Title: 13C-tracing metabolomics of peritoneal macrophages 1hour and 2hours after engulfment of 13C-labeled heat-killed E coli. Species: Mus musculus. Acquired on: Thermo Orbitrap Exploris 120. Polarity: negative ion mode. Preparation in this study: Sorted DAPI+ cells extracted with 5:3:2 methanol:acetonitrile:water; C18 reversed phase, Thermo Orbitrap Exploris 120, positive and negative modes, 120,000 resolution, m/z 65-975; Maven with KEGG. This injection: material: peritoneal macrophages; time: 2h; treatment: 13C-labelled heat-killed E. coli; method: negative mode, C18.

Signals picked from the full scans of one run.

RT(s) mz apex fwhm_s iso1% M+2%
122 585.341 1.2e5 2 - -
123 469.316 2.1e5 2 - -
123 160.038 1.5e5 9 - -
123 287.223 1.2e5 6 - -
123 407.283 1.0e5 5 - -
123 224.028 4.6e5 1 - -
123 321.211 3.7e5 2 - -
123 97.328 2.5e5 3 - -
123 467.811 2.2e5 2 68 -
123 431.170 1.7e5 1 - -
123 395.239 1.6e5 4 - -
123 443.223 1.0e5 1 - -
123 787.927 9.8e4 2 - -
123 728.560 8.0e4 5 - -
123 445.186 3.1e5 2 - -
123 283.192 2.4e5 2 - -
123 511.304 1.9e5 2 - -
123 466.808 1.8e5 1 67 -
123 452.294 1.3e5 4 - -
123 347.094 4.6e5 8 - -
123 425.258 4.6e5 2 - -
123 351.220 3.2e5 1 - -
123 431.227 2.8e5 2 - -
123 462.257 2.3e5 2 65 -
123 359.262 1.4e5 11 - -
123 419.217 1.2e5 2 - -
123 377.086 1.1e5 3 - -
123 421.299 8.0e4 2 - -
124 802.560 5.5e5 14 - -
124 904.466 5.1e5 2 - -
124 857.675 2.7e5 16 58 -
124 422.150 2.6e5 4 - -
124 460.306 2.3e5 1 57 -
124 461.310 2.2e5 3 68 -
124 912.965 2.0e5 2 - -
124 940.463 1.9e5 2 - -
124 490.281 1.9e5 2 - -
124 459.804 1.7e5 1 - -
124 932.465 1.7e5 2 - -
124 966.514 1.4e5 4 - -
124 301.202 1.1e5 5 - -
124 415.211 1.1e5 3 - -
124 819.550 9.2e4 2 - -
124 789.419 7.2e4 2 - -
124 946.011 1.7e5 4 - -
124 462.815 1.6e5 2 - -
124 157.087 1.5e5 5 - -
124 395.263 1.4e5 2 - -
124 285.065 1.1e5 5 - -
124 395.244 7.0e5 1 23 -
124 959.523 4.4e5 6 - -
124 431.220 3.5e5 1 - -
124 134.897 1.7e5 7 - -
124 147.959 1.3e5 13 - -
124 433.218 1.1e5 2 - -
124 291.200 1.1e5 2 - -
124 297.244 8.4e4 3 - -
124 365.156 8.0e4 2 - -
124 919.458 4.8e5 3 111 -
124 375.278 4.4e5 8 - -
124 195.139 2.5e5 2 - -
124 421.263 2.2e5 9 - -
124 904.968 2.1e5 3 - -
124 94.925 1.9e5 5 - -
124 782.498 1.0e5 2 - -
124 913.467 9.1e4 2 - -
124 185.028 8.9e4 2 - -
125 766.414 3.3e5 5 - -
125 223.134 3.1e5 1 - -
125 920.963 2.4e5 2 - -
125 748.569 2.4e5 13 - -
125 501.111 2.0e5 8 - -
125 161.914 2.0e5 20 - -
125 435.278 1.7e5 8 - -
125 866.590 1.1e5 8 - -
125 780.919 1.1e5 3 89 -
125 413.174 1.0e5 3 - -
125 489.278 4.5e5 2 - -
125 371.244 2.3e5 4 - -
125 384.177 1.7e5 9 - -
125 359.120 1.7e5 12 - -
125 787.926 1.5e5 2 - -
125 134.865 1.3e5 2 - -
125 112.015 1.0e5 2 - -
125 311.117 6.5e5 13 - -
125 959.019 5.0e5 2 - -
125 169.123 2.9e5 4 - -
125 341.091 2.2e5 9 - -
125 461.249 1.6e5 1 - -
125 87.009 1.5e5 5 - -
125 792.553 1.1e5 3 - -
125 159.939 9.9e4 4 - -
125 347.226 9.7e4 2 - -
125 96.020 8.7e4 3 - -
125 790.597 1.3e5 6 - -
125 371.226 1.2e5 3 - -
125 816.533 8.0e4 1 - -
126 403.252 3.0e5 18 - -
126 299.223 2.3e5 6 - -
126 207.139 2.2e5 2 - -
